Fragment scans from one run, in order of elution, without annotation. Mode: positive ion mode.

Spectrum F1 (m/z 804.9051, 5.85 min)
148.0054 31
187.1457 36
199.1521 37
209.1274 26
217.1124 25
319.2429 33
337.2508 47
338.2565 42
462.2643 100
463.2672 77
464.2691 31
465.2718 40
480.2715 36
489.2370 23
500.2122 44
502.2549 76
516.1899 24
518.1743 40
538.2783 43
554.2386 50
560.2649 31
561.2626 26

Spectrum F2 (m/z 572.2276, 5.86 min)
120.0823 11
129.0988 12
215.1375 12
258.1462 9
340.0523 8
484.2316 10
516.1877 100
516.6799 8
517.1841 29
518.2000 11
519.1848 13
534.1934 53
535.1980 11
536.2106 16
536.2211 10
552.2093 28
553.2084 13
554.2476 44
555.2458 29
556.2362 12
570.2164 20
572.2352 27

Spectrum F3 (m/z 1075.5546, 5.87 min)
337.2544 39
395.2538 31
423.3553 21
462.2648 68
464.2679 24
480.2694 33
498.2807 34
502.2614 23
519.1913 22
538.2784 38
554.2543 38
555.2471 20
559.2579 22
560.2612 100
561.2589 51
571.2165 22
814.4059 23
965.4828 21
1037.5177 24
1055.5293 21
1056.5486 27
1057.5503 27

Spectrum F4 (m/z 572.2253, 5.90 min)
126.0185 15
129.1008 15
145.1064 15
159.0878 15
184.0711 16
337.2536 17
355.2626 41
356.2643 18
373.2727 15
516.1832 100
517.1866 22
518.1888 38
534.1959 45
535.1896 32
536.1924 20
552.2078 33
553.2196 25
554.2469 67
555.2455 31
556.2513 15
570.2140 38
572.2298 32

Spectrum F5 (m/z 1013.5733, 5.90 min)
126.0196 9
274.1173 6
309.2573 7
319.2398 7
337.2502 23
338.2600 9
462.2657 100
463.2703 31
464.2773 33
465.2787 8
480.2764 52
481.2751 23
482.2827 8
496.2707 6
498.2862 48
499.2992 19
516.3063 9
519.3071 6
520.2702 7
554.2449 7
719.7801 8
757.3676 7

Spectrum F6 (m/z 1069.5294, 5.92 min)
325.1967 28
462.2634 68
463.2576 39
499.2906 29
500.2127 65
502.2562 37
536.2328 51
538.2764 36
539.2836 31
554.2452 100
555.2368 39
556.2316 27
560.2609 29
961.4751 58
962.4685 29
979.5002 31
997.4766 50
1016.5043 45
1033.5107 40
1051.5255 50
1052.4927 31
1069.5269 37

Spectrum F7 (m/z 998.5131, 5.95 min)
126.0220 9
157.0927 11
201.1209 9
235.1099 11
289.1765 14
319.2386 10
337.2525 27
462.2657 100
463.2648 34
464.2749 23
465.2681 11
480.2745 83
481.2811 26
482.2701 14
484.2591 10
498.2886 52
499.2875 21
516.2985 15
554.2529 24
555.2477 14
689.3140 12
738.3978 12

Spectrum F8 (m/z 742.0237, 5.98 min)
129.1037 28
133.0614 94
156.1015 31
171.1144 37
173.1285 100
187.0696 68
201.1219 49
204.0966 76
219.0771 28
229.1110 36
239.1539 30
286.1363 30
304.0900 31
314.1624 33
316.1494 89
339.1823 31
362.1059 37
554.2379 34
555.2418 33
564.2198 42
601.2300 34
740.4229 29

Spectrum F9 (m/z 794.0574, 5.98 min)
173.1281 100
174.1314 14
201.1207 28
219.0800 10
242.1966 11
286.1396 11
316.1498 56
337.2514 11
362.1039 15
419.1151 16
462.2648 26
473.2836 11
480.2767 10
520.2627 10
532.2006 11
536.2321 11
554.2479 16
619.2322 11
667.8353 12
668.3361 14
767.8820 25
768.3805 15

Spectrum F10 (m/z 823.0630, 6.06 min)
120.0747 22
157.1253 23
173.1271 100
201.1212 53
304.0856 18
312.1483 18
316.1470 54
332.0934 19
342.1466 20
431.1740 23
462.2685 31
554.2463 56
556.2584 19
560.2623 20
560.3125 34
561.3065 18
594.3014 23
711.3625 25
776.3784 21
785.3572 24
811.3907 33
811.8849 24

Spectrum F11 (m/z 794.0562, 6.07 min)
126.0208 23
129.1049 41
171.1079 23
173.1280 100
201.1236 35
291.0573 23
316.1513 52
352.2045 23
462.2672 57
463.2701 39
480.2702 33
502.2592 40
502.7696 28
538.2686 33
538.3092 23
554.2465 67
556.2516 34
560.2652 25
572.2395 25
668.3409 31
736.3658 29
787.6858 25

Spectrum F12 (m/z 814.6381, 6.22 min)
136.0764 14
173.1267 100
174.1327 13
184.0730 12
185.1665 14
201.1213 35
211.1421 11
219.0796 11
229.1168 16
229.1519 12
284.2057 11
316.1482 41
484.2455 11
497.2558 12
502.2587 13
513.2572 11
554.2365 11
554.2463 21
555.2491 13
674.8387 14
675.3265 14
804.4458 12

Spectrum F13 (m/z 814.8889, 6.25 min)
129.1044 15
173.1261 100
174.1328 13
201.1232 21
217.1344 10
219.0752 16
227.1718 14
229.1140 10
243.1381 15
251.1057 13
316.1512 50
317.1506 21
362.0995 15
462.2745 15
500.2060 17
502.2483 10
539.2243 10
546.2562 11
554.2448 15
555.2537 10
674.8372 10
675.3358 13

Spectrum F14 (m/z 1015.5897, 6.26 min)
319.2406 11
323.1652 4
337.2515 22
338.2538 8
462.2636 100
463.2672 46
464.2737 28
465.2848 8
480.2754 52
481.2812 29
482.2860 8
497.2595 6
498.2874 26
499.2938 6
500.2876 10
516.3024 15
517.2986 6
520.2694 7
522.2842 6
538.2756 8
554.2423 9
560.2592 4

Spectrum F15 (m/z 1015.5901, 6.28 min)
276.1209 4
337.2498 23
338.2558 5
462.2651 100
463.2666 40
464.2797 43
465.2870 12
480.2764 39
481.2806 18
482.2846 14
486.2525 4
498.2865 34
499.2879 10
500.2947 6
516.2966 17
517.2996 7
520.2697 4
522.2830 5
537.2428 4
554.2427 4
998.5914 4
1015.5902 7

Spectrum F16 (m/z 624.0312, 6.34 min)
393.9709 4
413.9764 2
415.9708 2
455.9875 3
475.9917 3
477.9870 6
540.0054 11
558.0155 4
622.0283 100
624.0302 3

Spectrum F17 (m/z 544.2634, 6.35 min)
159.0906 13
201.1654 13
319.2462 14
339.2604 12
411.3318 12
429.3481 13
502.2167 14
504.2205 11
505.2818 12
506.2311 14
507.2326 13
508.2436 29
509.2390 19
518.2108 12
522.2430 12
526.2600 18
527.2491 20
536.2405 24
538.2427 29
541.2582 13
542.2491 24
544.2678 100

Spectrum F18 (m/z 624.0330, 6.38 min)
393.9691 3
455.9877 2
475.9930 3
477.9862 5
540.0054 11
558.0150 4
622.0287 100
624.0289 2

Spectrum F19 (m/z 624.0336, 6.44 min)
393.9683 3
415.9703 2
455.9853 3
475.9911 3
477.9872 5
540.0041 12
558.0140 4
622.0286 100

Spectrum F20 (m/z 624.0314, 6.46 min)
393.9687 3
455.9868 3
475.9918 3
477.9891 5
540.0049 10
558.0146 5
622.0288 100
624.0322 2

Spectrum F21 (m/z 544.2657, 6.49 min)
211.1588 8
242.0027 7
337.2528 7
339.2640 14
340.2683 10
464.2720 7
502.2284 9
506.2308 7
508.2408 14
509.2458 7
510.2566 10
518.2114 18
520.2359 12
522.2523 13
526.2532 22
527.2551 14
536.2267 10
538.2481 30
539.2502 10
540.1922 7
542.2467 14
544.2651 100

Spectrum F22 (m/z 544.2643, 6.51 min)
159.1134 8
215.1769 8
223.9950 12
242.0080 8
321.2537 8
339.2669 11
393.2991 7
506.2386 7
508.2481 21
509.2467 9
518.1989 7
519.1906 8
520.2356 12
521.2368 11
524.2273 8
526.2596 24
527.2589 9
536.2367 8
538.2466 22
542.2382 13
542.2729 12
544.2642 100

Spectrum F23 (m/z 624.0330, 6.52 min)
393.9698 3
455.9841 2
477.9862 5
540.0054 11
558.0130 4
622.0284 100
624.0331 2

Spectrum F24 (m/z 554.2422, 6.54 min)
120.0890 3
173.0387 4
195.0971 3
242.1504 4
310.0316 4
377.2960 3
445.2785 3
457.3272 9
475.3438 8
476.3410 3
500.2229 4
502.2227 4
502.2970 6
518.2034 11
519.2100 4
520.2476 3
536.2365 16
537.2428 4
538.2508 14
539.2583 5
552.2266 3
554.2439 100

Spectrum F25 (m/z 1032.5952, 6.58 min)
120.0782 15
126.0201 14
337.2504 29
401.2090 16
462.2667 100
463.2717 33
464.2780 55
466.2838 14
480.2754 59
481.2736 23
482.2887 15
483.2849 15
488.2875 18
498.2860 35
500.2115 16
516.2935 17
520.1972 15
523.2894 17
538.2693 24
544.2706 17
554.2344 19
1001.5339 16

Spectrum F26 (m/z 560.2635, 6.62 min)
215.1758 12
253.1284 13
317.2203 15
337.2487 24
448.6911 13
464.2803 25
488.1996 14
498.2946 13
501.2209 16
504.3129 13
506.2318 29
520.2563 16
522.2643 20
524.2429 24
525.2410 15
527.2475 13
538.2480 34
539.2441 15
554.2579 22
557.2476 25
558.2452 32
560.2629 100

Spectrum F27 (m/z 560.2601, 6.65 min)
97.0673 10
136.0724 12
201.1282 9
223.1111 9
271.1401 9
295.2360 10
337.2509 16
357.2085 10
379.3028 13
465.2670 11
478.6995 9
504.2574 16
506.2260 21
507.2177 11
518.2154 12
522.2555 11
524.2360 16
539.2786 11
554.2420 14
556.2415 9
558.2383 20
560.2614 100

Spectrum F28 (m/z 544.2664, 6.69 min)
110.0718 7
173.1303 9
184.0767 7
212.9714 8
287.1794 9
339.2672 11
424.1547 8
466.3254 14
467.7331 7
475.2264 8
489.7264 8
490.2212 11
502.2273 13
506.2247 12
508.2502 9
509.2528 13
518.2001 12
524.2277 9
526.2537 22
538.2546 10
542.2512 13
544.2651 100

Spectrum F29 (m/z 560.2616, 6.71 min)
112.0770 16
116.0710 14
149.0759 14
271.2097 14
293.1357 16
319.2383 26
399.2737 17
435.3145 14
486.2518 20
506.2326 36
507.2410 14
508.2420 16
524.2569 14
526.2407 14
529.2692 14
536.2405 14
539.2451 15
540.2319 21
554.2436 15
558.2292 27
558.3460 16
560.2617 100

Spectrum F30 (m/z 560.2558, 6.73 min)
100.0722 17
136.0777 21
321.2646 21
337.2474 32
337.2812 15
397.1807 16
454.6970 19
464.2712 19
504.2205 28
504.2713 26
506.2200 26
520.2210 18
522.2498 20
524.2410 31
525.2628 16
536.2375 23
540.2483 19
554.2405 25
555.2437 20
558.2403 16
558.3454 20
560.2578 100

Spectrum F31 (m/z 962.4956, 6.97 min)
129.0527 42
129.1003 78
147.0628 46
149.1318 46
187.1093 46
217.2064 47
243.1406 43
275.2387 45
423.3657 82
441.3785 37
464.2858 50
489.1135 48
491.2481 37
500.2473 41
507.1344 42
541.1122 42
554.2390 100
660.2920 46
742.3488 47
793.9429 45
841.7874 37
937.8928 39

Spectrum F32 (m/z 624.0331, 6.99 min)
393.9691 3
413.9761 2
455.9858 2
475.9919 3
477.9889 5
540.0056 13
558.0187 4
622.0287 100
624.0332 2

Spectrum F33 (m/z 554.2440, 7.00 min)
107.0835 8
119.0821 12
130.0853 11
131.0182 8
175.1211 8
186.0777 8
189.1636 17
233.0124 8
318.1263 8
325.2834 8
333.2053 22
379.1684 8
388.0754 8
460.2825 8
492.7351 8
497.3092 8
503.2787 8
518.2084 9
520.2184 12
536.2390 11
547.2303 12
554.2454 100

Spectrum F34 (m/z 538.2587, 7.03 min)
95.0831 10
104.1069 10
148.0014 21
149.0062 11
177.1629 9
184.0710 100
335.1601 9
358.1006 8
359.2249 8
395.2469 12
396.2630 13
413.2631 14
469.1808 8
481.0890 16
484.2450 11
485.2356 8
502.2309 21
503.2310 9
518.3232 18
519.3257 13
520.2443 10
521.2524 10

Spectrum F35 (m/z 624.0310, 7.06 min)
393.9695 5
455.9861 2
475.9932 3
477.9882 6
540.0060 15
541.0060 3
558.0157 5
622.0282 100
624.0360 2

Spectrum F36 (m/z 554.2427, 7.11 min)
117.0616 11
145.0596 10
183.1140 10
199.0618 15
205.0963 11
208.1028 10
232.0685 10
242.1226 11
257.2155 11
394.2946 11
459.5526 10
465.2187 10
475.3375 19
480.2901 12
481.5297 10
500.0646 12
513.9519 12
518.2067 23
536.2269 23
538.2469 26
539.2447 15
554.2416 100

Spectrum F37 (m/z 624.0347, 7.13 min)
393.9703 3
413.9748 2
415.9728 2
455.9861 2
475.9922 3
477.9880 5
540.0049 14
558.0178 5
622.0294 100
624.0294 3

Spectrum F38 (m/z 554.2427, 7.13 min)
115.0953 11
129.1010 14
147.0393 10
148.1225 12
192.0403 11
213.1633 10
230.1231 11
246.9903 10
253.1082 12
308.1109 10
418.9654 11
432.7317 12
446.2287 11
451.0467 11
465.2574 10
466.1035 10
492.7395 11
494.7339 12
500.7191 13
536.2251 18
538.2480 24
554.2396 100

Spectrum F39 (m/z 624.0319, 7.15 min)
393.9706 3
413.9726 2
415.9700 2
455.9871 2
475.9917 3
477.9882 5
540.0057 15
541.0070 2
558.0144 5
622.0292 100
624.0325 3

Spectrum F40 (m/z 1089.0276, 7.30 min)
109.1031 23
111.0429 26
120.0797 21
127.0405 47
129.0573 42
145.0476 100
147.0623 30
203.1788 28
207.1713 22
226.1223 22
255.0783 20
284.1589 22
393.3485 19
405.3459 21
423.3589 49
481.1004 20
507.1340 51
508.1438 35
739.3589 22
765.9348 24
963.4904 27
980.4824 20

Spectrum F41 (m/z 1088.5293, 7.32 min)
120.0739 40
127.0348 42
129.0529 30
134.0679 29
145.0480 70
163.0588 31
186.1673 29
199.1124 31
259.1407 29
261.0880 37
267.2121 34
405.3558 84
418.1129 36
423.3556 100
424.3642 50
507.1279 86
508.1373 31
538.2457 40
729.8653 31
790.4340 36
828.4105 33
946.4641 29

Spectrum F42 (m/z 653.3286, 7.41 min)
120.0855 15
136.0766 14
169.1314 9
195.0832 13
197.1290 13
226.1641 10
235.0858 9
300.1602 14
302.1503 13
383.2133 10
396.1027 11
435.9336 9
477.2943 100
478.2978 49
479.3102 64
480.3100 23
495.3217 12
526.2472 9
538.1799 10
567.2714 15
574.2778 9
653.3266 30

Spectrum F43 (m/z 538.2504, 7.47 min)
129.1025 18
147.9979 16
175.1507 12
184.0701 39
323.2119 12
332.1354 14
360.2731 11
379.3156 14
397.6608 11
406.0630 11
407.8898 14
441.3369 17
451.2666 12
452.0234 14
461.9961 12
472.7524 13
481.0883 12
484.2427 17
502.2290 22
520.2318 27
521.2411 15
538.2482 100

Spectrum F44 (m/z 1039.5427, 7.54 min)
97.0375 19
129.1009 19
131.1070 15
141.0164 18
145.0481 47
217.1967 30
227.1729 17
229.1946 18
236.2101 16
257.2231 20
365.3094 15
405.3573 53
406.3506 28
423.3607 100
424.3618 38
441.3710 21
567.4025 16
589.7109 15
599.3953 24
650.1371 16
824.4582 16
845.4928 16

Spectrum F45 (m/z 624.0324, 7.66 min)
393.9686 3
413.9759 2
455.9853 2
475.9911 3
477.9893 5
540.0059 13
558.0161 4
622.0291 100
624.0301 3

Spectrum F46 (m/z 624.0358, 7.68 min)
331.9547 2
393.9713 5
413.9766 3
415.9739 3
455.9869 4
475.9939 3
477.9883 5
540.0045 15
558.0162 5
622.0292 100
624.0318 3

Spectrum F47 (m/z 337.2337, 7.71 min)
93.0754 10
126.9587 10
142.0244 9
152.9794 10
164.9797 9
165.9653 9
182.8663 9
188.0019 10
189.0075 10
200.0823 10
204.9680 13
207.0704 10
211.1051 9
229.1368 9
242.1194 9
245.1077 9
265.1436 9
297.1898 9
309.0547 10
322.8649 9
333.1408 9
337.2364 100

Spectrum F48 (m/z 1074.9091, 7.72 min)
198.1222 21
212.1040 27
230.1126 57
242.1538 22
243.1496 27
257.1216 60
258.1094 27
275.1303 46
287.1288 35
358.1705 30
376.1819 100
470.2041 19
471.2484 21
486.2265 20
487.2517 40
504.2380 43
582.3373 20
600.3049 20
601.3220 20
617.3270 41
618.3257 19
843.4011 33

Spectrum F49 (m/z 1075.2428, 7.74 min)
195.0759 27
212.1034 48
230.1127 73
242.1484 47
257.1221 34
258.1086 30
275.1324 54
287.1335 51
325.1892 47
342.2009 32
358.1707 39
359.1529 46
376.1803 100
486.2308 44
487.2470 41
504.2382 63
600.3281 41
617.3208 49
715.3633 33
761.3865 32
843.4211 43
845.4372 30

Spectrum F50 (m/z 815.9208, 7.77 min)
133.0634 39
147.0761 29
155.0792 43
183.1111 33
184.0708 54
185.0922 37
200.1050 40
201.1198 100
213.0876 56
214.0881 31
223.1023 35
226.1170 57
244.0917 74
252.1308 32
287.1362 52
340.1413 28
374.1642 50
437.1905 56
464.2793 33
736.3953 37
737.0715 29
806.4124 31

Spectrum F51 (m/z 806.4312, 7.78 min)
101.0690 20
212.1048 15
213.0861 24
214.1138 17
226.0784 14
230.1074 19
244.1304 13
263.1221 14
270.1456 15
323.1293 12
325.1885 14
341.1787 13
342.2049 15
358.1781 20
368.1887 15
411.2329 12
422.2296 14
437.1894 100
438.1906 19
469.1960 12
549.2340 13
668.3248 14

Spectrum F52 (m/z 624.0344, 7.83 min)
393.9696 3
413.9772 2
455.9877 2
475.9947 3
477.9891 5
540.0058 12
541.0048 2
558.0156 4
622.0289 100
624.0313 3

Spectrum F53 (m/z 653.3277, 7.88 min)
110.0721 11
129.1008 13
179.1072 9
199.1067 8
201.1620 11
230.1170 8
232.1776 8
235.0919 8
274.1008 8
287.1592 8
293.0949 9
374.1662 8
395.3345 8
477.2945 100
478.2980 36
479.3134 11
480.3177 8
505.3612 9
542.1995 8
584.2381 10
622.0277 11
653.3284 21

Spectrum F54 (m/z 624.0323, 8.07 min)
331.9521 2
393.9706 3
413.9771 2
415.9701 2
455.9832 4
475.9932 4
477.9897 6
540.0038 15
541.0078 3
558.0151 4
622.0296 100
624.0325 3

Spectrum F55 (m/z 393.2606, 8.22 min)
98.9683 6
131.0023 6
137.0966 10
143.1080 7
147.0054 6
149.0856 7
179.0006 6
180.1207 6
198.0633 6
206.0292 6
214.9860 6
225.0938 6
230.9752 6
244.8582 6
279.0588 7
297.9943 10
302.0240 6
310.0035 7
316.2157 7
355.9381 6
373.2197 6
393.2581 100

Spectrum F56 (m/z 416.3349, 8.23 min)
93.0716 11
97.0688 11
100.0045 11
110.1010 11
120.0868 11
135.1140 10
145.0507 26
203.1853 11
207.2079 11
215.1756 17
228.9772 10
234.1529 11
236.2436 10
237.2178 10
253.9255 14
286.9399 11
293.2346 11
297.2561 10
307.0984 11
362.2530 12
414.3750 20
416.3356 100

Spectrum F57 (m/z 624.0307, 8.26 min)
393.9691 3
413.9729 2
455.9854 3
475.9914 3
477.9869 6
540.0053 12
541.0034 3
558.0160 5
622.0291 100
624.0321 2

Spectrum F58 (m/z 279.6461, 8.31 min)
97.9677 12
98.9822 14
104.1085 25
110.9736 16
118.9198 30
124.9983 40
130.0269 9
135.9236 12
136.9305 28
154.9413 13
162.9467 36
166.0613 41
171.0329 10
180.9579 20
181.0241 8
181.9701 10
184.0734 100
185.0752 9
192.9540 18
198.9687 16
210.9686 9
240.0999 32

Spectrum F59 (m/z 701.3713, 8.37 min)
137.0641 8
145.0550 7
184.0724 16
199.1436 6
205.0990 6
227.1558 7
249.0965 6
256.1440 6
277.1041 5
277.2134 7
391.0251 6
446.0936 6
521.1960 6
539.3064 6
539.3358 13
540.3248 6
611.2350 6
611.2661 9
644.0153 8
657.3832 7
672.3369 6
701.3722 100

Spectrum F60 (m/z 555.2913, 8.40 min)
98.9830 20
123.0471 19
147.0441 15
155.0093 100
156.0082 13
184.0741 33
196.8971 15
226.0822 11
239.1741 11
239.2431 12
244.1770 11
313.2770 70
316.2760 13
333.2717 21
337.2899 14
361.2653 14
362.2663 13
393.2505 11
426.2068 12
490.5550 11
495.9741 11
536.2195 13

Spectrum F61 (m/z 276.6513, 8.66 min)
104.1043 23
112.9893 100
118.9186 22
118.9881 15
124.9979 15
130.0224 16
131.0033 18
136.9300 38
140.9214 14
162.9434 88
163.0076 13
164.9798 20
166.0585 28
180.9110 18
180.9561 27
184.0717 54
192.9566 22
198.9764 25
210.9644 14
254.9862 22
255.9984 17
258.0416 23

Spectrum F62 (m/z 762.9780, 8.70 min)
104.1077 100
105.1086 10
146.9821 8
180.9570 6
184.0715 35
240.0977 10
313.2695 10
459.2454 57
460.2498 11
478.3230 30
485.7763 14
486.2763 9
496.3385 32
497.3443 9
510.3532 7
515.3113 46
515.8145 26
516.3113 11
517.3193 6
518.3198 40
519.3180 14
762.9803 15

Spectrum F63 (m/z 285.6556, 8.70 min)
104.1071 27
112.9902 21
118.9182 32
124.9989 21
131.0034 10
135.9218 9
136.9308 51
154.9407 17
162.9473 27
163.0140 7
166.0630 10
180.9569 27
184.0730 100
192.9568 33
198.9665 14
208.0110 10
210.9657 15
212.9803 8
228.9775 19
240.0286 10
258.0414 7
266.2843 12

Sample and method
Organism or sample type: Mus musculus
Instrument: maXis
Preparation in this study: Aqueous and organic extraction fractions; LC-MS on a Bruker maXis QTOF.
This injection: extract: aqueous
Study: Mouse dataset
